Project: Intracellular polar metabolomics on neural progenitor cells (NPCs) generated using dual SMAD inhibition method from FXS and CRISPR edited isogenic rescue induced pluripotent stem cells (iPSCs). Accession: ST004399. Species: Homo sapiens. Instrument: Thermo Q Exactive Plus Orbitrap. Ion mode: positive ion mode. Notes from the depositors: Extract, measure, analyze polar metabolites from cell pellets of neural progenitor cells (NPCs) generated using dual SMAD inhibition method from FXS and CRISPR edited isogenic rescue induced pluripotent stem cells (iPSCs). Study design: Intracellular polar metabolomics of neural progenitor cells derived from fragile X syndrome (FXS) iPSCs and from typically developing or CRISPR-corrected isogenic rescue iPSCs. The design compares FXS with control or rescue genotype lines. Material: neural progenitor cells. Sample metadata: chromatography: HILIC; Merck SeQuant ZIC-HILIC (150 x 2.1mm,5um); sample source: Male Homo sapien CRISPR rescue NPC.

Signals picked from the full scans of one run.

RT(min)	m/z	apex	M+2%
8.53	179.048	1.6e6	-
8.53	87.044	1.4e6	-
8.53	114.103	8.7e5	-
8.55	308.091	5.7e7	4
8.55	84.045	1.1e7	-
8.55	106.050	1.9e6	-
8.55	180.032	1.3e6	-
8.58	88.076	1.1e7	-
8.58	330.072	7.9e6	4
8.58	140.118	1.8e6	-
8.58	87.092	1.6e6	-
8.58	346.047	8.8e5	-
8.60	106.050	2.9e6	-
8.65	148.060	1.6e8	1
8.65	130.050	6.1e7	1
8.65	84.045	3.6e7	-
8.65	102.055	1.1e7	-
8.65	171.076	1.6e6	-
8.67	399.144	1.1e7	4
8.67	149.064	8.9e6	-
8.67	340.027	1.2e6	-
8.70	104.118	2.6e6	-
8.72	86.097	3.7e6	-
8.74	118.086	1.2e7	-
8.74	389.121	1.1e6	-
8.74	98.984	1.1e6	-
8.74	378.123	6.9e5	-
8.77	184.073	7.1e8	1
8.77	367.139	5.2e7	2
8.77	262.050	2.6e7	3
8.77	427.105	6.6e6	4
8.77	125.000	2.8e6	-
8.77	134.045	2.0e6	-
8.77	395.160	1.9e6	-
8.77	263.049	7.8e5	-
8.79	206.055	3.6e6	-
8.79	185.070	2.2e6	-
8.79	123.040	2.0e6	-
8.79	550.204	1.4e6	-
8.81	126.055	2.6e6	-
8.81	184.062	1.5e6	-
8.81	98.984	1.3e6	-
8.81	222.029	1.2e6	-
8.81	184.087	8.6e5	-
8.81	88.040	7.1e5	-
8.81	184.152	7.1e5	-
8.84	84.045	4.4e6	-
8.84	184.080	3.3e6	-
8.93	105.111	7.2e5	-
8.95	86.097	7.3e6	-
8.95	74.097	6.0e6	-
8.98	105.102	1.0e7	-
8.98	104.118	1.8e6	-
9.00	88.076	9.8e6	-
9.03	74.097	6.4e6	-
9.03	138.102	1.5e6	-
9.03	428.036	1.1e6	-
9.05	126.055	2.7e6	-
9.05	212.043	1.7e6	-
9.05	144.065	1.1e6	-
9.05	489.114	1.0e6	-
9.05	168.069	6.9e5	-
9.07	113.108	2.9e6	-
9.10	104.107	1.3e7	-
9.10	245.113	8.3e5	-
9.12	114.066	5.1e6	-
9.12	204.086	2.9e6	-
9.12	608.088	2.3e6	6
9.12	138.055	1.9e6	-
9.15	144.065	1.3e6	-
9.17	122.081	6.4e6	-
9.17	140.118	2.8e6	-
9.17	138.102	1.7e6	-
9.17	95.061	8.1e5	-
9.19	164.067	8.2e5	-
9.22	124.087	1.7e6	-
9.24	118.086	1.6e7	-
9.24	88.076	1.1e7	-
9.24	126.055	2.7e6	-
9.24	123.040	2.5e6	-
9.26	105.102	1.1e7	-
9.26	104.118	1.8e6	-
9.26	250.051	8.5e5	-
9.34	88.076	1.1e7	-
9.36	104.107	1.3e7	-
9.36	90.092	1.3e6	-
9.41	283.045	2.1e6	-
9.43	142.026	1.5e7	1
9.46	123.040	1.3e6	-
9.46	144.065	1.0e6	-
9.48	131.118	1.3e6	-
9.50	126.055	3.7e6	-
9.53	203.006	9.4e5	15
9.57	123.040	1.1e6	-
9.60	74.097	6.2e6	-
9.60	144.065	1.0e6	-
9.67	74.097	6.0e6	-
9.72	123.040	1.3e6	-
9.74	131.118	7.5e6	-
9.74	114.092	3.1e6	-
9.74	447.067	9.2e5	-
9.74	324.059	8.7e5	-
9.79	104.107	2.3e7	-
9.81	74.097	6.8e6	-
9.84	105.102	1.5e6	-
9.84	72.081	7.7e5	-
9.88	105.111	1.8e6	-
9.88	124.087	1.6e6	-
9.88	177.102	8.5e5	-
9.93	405.009	1.9e6	-
9.93	90.092	1.3e6	-
9.98	123.040	3.0e6	-
10.00	508.003	1.2e7	4
10.00	529.972	5.3e6	16
10.00	570.998	1.8e6	17
10.03	366.096	3.7e7	4
10.03	237.054	8.5e5	-
10.07	265.111	2.7e6	-
10.07	122.071	1.2e6	-
10.12	113.108	3.0e6	-
10.12	617.822	1.3e6	-
10.15	74.097	6.2e6	-
10.15	618.072	1.7e6	-
10.15	137.065	1.6e6	-
10.15	706.081	1.4e6	-
10.15	618.198	1.3e6	-
10.15	706.224	1.2e6	-
10.15	706.368	1.0e6	-
10.17	617.947	1.6e6	-
10.17	705.938	1.1e6	-
10.24	305.097	5.7e6	2
10.24	350.155	4.0e6	3
10.24	148.060	3.0e6	-
10.29	113.107	3.0e6	-
10.29	165.102	2.0e6	-
10.29	164.118	1.2e6	-
10.38	195.113	7.6e5	-
10.41	118.086	1.4e7	-
10.41	111.092	7.9e5	-
10.43	88.076	6.3e6	-
10.48	242.642	1.0e6	-
10.53	124.087	1.5e6	-
10.53	203.150	8.7e5	-
10.55	113.108	4.0e6	-
10.55	90.092	1.1e6	-
10.55	188.176	9.6e5	-
10.60	74.097	6.6e6	-
10.60	710.363	1.5e6	-
10.60	621.443	7.1e5	-
10.62	709.933	3.0e6	-
10.62	710.076	2.8e6	-
10.62	709.790	2.7e6	-
10.62	828.087	1.7e6	-
10.62	827.920	1.3e6	-
10.62	621.318	7.8e5	-
10.62	621.192	7.1e5	-
10.65	710.220	2.1e6	-
10.65	828.422	1.1e6	-
10.65	709.647	9.5e5	-
10.74	88.076	7.6e6	-
10.77	613.158	2.6e6	9
11.00	88.076	5.1e6	-
11.00	484.975	2.5e6	4
11.00	547.971	9.0e5	17
11.00	502.002	8.8e5	-
11.03	506.944	1.2e6	16
11.08	74.097	6.4e6	-
11.12	88.076	5.9e6	-
11.22	144.065	1.1e6	-
11.24	74.097	6.3e6	-
11.24	189.160	1.3e6	-
11.27	88.076	8.3e6	-
11.31	483.991	9.0e5	-
11.34	105.103	6.7e6	-
11.41	74.097	6.2e6	-
11.46	105.102	8.5e6	-
11.60	126.055	2.9e6	-
11.60	90.092	1.2e6	-
11.67	105.103	1.1e7	-
11.82	144.065	1.0e6	-
11.84	113.108	3.3e6	-
11.84	126.055	2.6e6	-
11.94	74.097	6.5e6	-
11.96	144.065	1.1e6	-
11.96	95.061	8.1e5	-
12.13	74.097	6.1e6	-
12.16	144.065	9.9e5	-
12.23	88.076	1.2e7	-
12.25	90.092	1.3e6	-
12.28	87.092	8.9e5	-
12.32	144.065	1.0e6	-
12.40	124.087	1.3e6	-
12.44	88.076	8.0e6	-
12.47	147.113	3.0e6	-
12.47	130.086	1.9e6	-
12.49	74.097	6.5e6	-
12.49	84.081	1.1e6	-
12.49	276.071	9.3e5	-
12.52	322.076	2.0e7	2
12.52	367.134	8.1e6	2
12.52	344.058	5.9e6	3
12.52	304.066	2.7e6	-
12.52	90.092	1.6e6	-
12.52	665.129	9.3e5	-
12.52	286.055	8.0e5	-
12.54	246.181	9.7e5	-
12.56	137.071	2.7e6	-
12.56	130.086	1.7e6	-
12.59	74.097	6.3e6	-
12.59	96.045	8.5e5	-
12.80	88.076	1.1e7	-
12.83	105.103	1.1e7	-
12.83	87.092	1.1e6	-
12.83	95.061	8.4e5	-
12.83	130.159	7.8e5	-
12.85	88.076	1.2e7	-
12.85	113.108	4.2e6	-
12.85	104.118	1.9e6	-
12.88	74.097	6.5e6	-
12.92	87.092	1.2e6	-
13.00	175.119	2.6e7	-
13.00	144.065	1.0e6	-
13.09	87.092	1.2e6	-
13.12	74.097	6.5e6	-
13.12	112.087	1.2e6	-
13.21	88.076	1.2e7	-
13.21	95.061	8.6e5	-
13.24	144.065	1.0e6	-
13.29	88.076	1.1e7	-
13.36	74.097	6.8e6	-
13.43	72.081	1.3e6	-
13.43	95.061	8.7e5	-
13.48	88.076	1.2e7	-
13.48	144.065	1.0e6	-
13.53	74.097	6.6e6	-
13.60	74.097	6.0e6	-
13.65	88.076	1.2e7	-
13.67	144.065	8.5e5	-
13.69	87.092	1.2e6	-
13.79	87.092	1.2e6	-
13.84	113.108	3.8e6	-
13.86	124.087	1.1e6	-
14.01	130.159	8.3e5	-
14.01	95.061	7.7e5	-
14.03	124.087	1.2e6	-
14.05	88.076	1.2e7	-
14.05	113.108	3.7e6	-
14.05	144.065	1.0e6	-
14.08	87.092	1.3e6	-
14.13	88.076	1.1e7	-
14.13	104.118	1.9e6	-
14.15	87.092	1.3e6	-
14.20	144.982	7.9e5	-
14.22	113.107	3.1e6	-
14.39	105.102	1.1e7	-
14.39	87.092	1.2e6	-
14.44	144.065	9.6e5	-
14.54	74.097	7.5e6	-
14.56	87.092	1.3e6	-
14.58	95.061	8.0e5	-
14.66	130.159	8.6e5	-
14.70	88.076	1.2e7	-
14.73	144.065	9.5e5	-
14.73	146.980	8.1e5	-
14.82	113.108	3.8e6	-
14.82	144.982	1.7e6	-
14.82	124.087	1.2e6	-
14.82	95.061	7.9e5	-
14.82	146.980	7.7e5	-
14.92	74.097	6.7e6	-
14.99	88.076	1.2e7	-
15.02	74.097	7.2e6	-
15.02	130.159	8.6e5	-
15.04	144.982	1.8e6	-
15.04	124.087	1.2e6	-
15.04	146.980	8.5e5	-
15.14	95.061	7.8e5	-
15.16	122.081	7.5e6	-
15.21	88.076	1.1e7	-
15.21	123.055	9.0e6	-
15.21	171.149	3.0e6	-
15.21	72.081	1.6e6	-
15.21	124.087	1.2e6	-
15.21	95.061	8.3e5	-
15.23	144.065	9.2e5	-
15.31	105.102	1.0e7	-
15.31	74.097	7.8e6	-
15.40	88.076	1.1e7	-
15.52	144.065	9.2e5	-
15.69	111.092	7.3e5	-
15.71	87.092	1.2e6	-
15.76	88.076	1.1e7	-
15.76	74.097	7.1e6	-
15.76	104.118	1.7e6	-
15.79	113.108	4.1e6	-
15.98	87.092	1.1e6	-
15.98	95.061	7.9e5	-
15.98	111.092	7.1e5	-
16.00	74.097	7.9e6	-
16.05	105.103	9.0e6	-
16.08	88.076	1.1e7	-
16.08	104.118	1.7e6	-
16.10	122.081	7.6e6	-
16.10	113.107	3.5e6	-
16.15	95.061	8.0e5	-
16.17	87.092	1.2e6	-
16.22	144.065	7.7e5	-
16.27	74.097	7.3e6	-
16.36	104.119	1.9e6	-
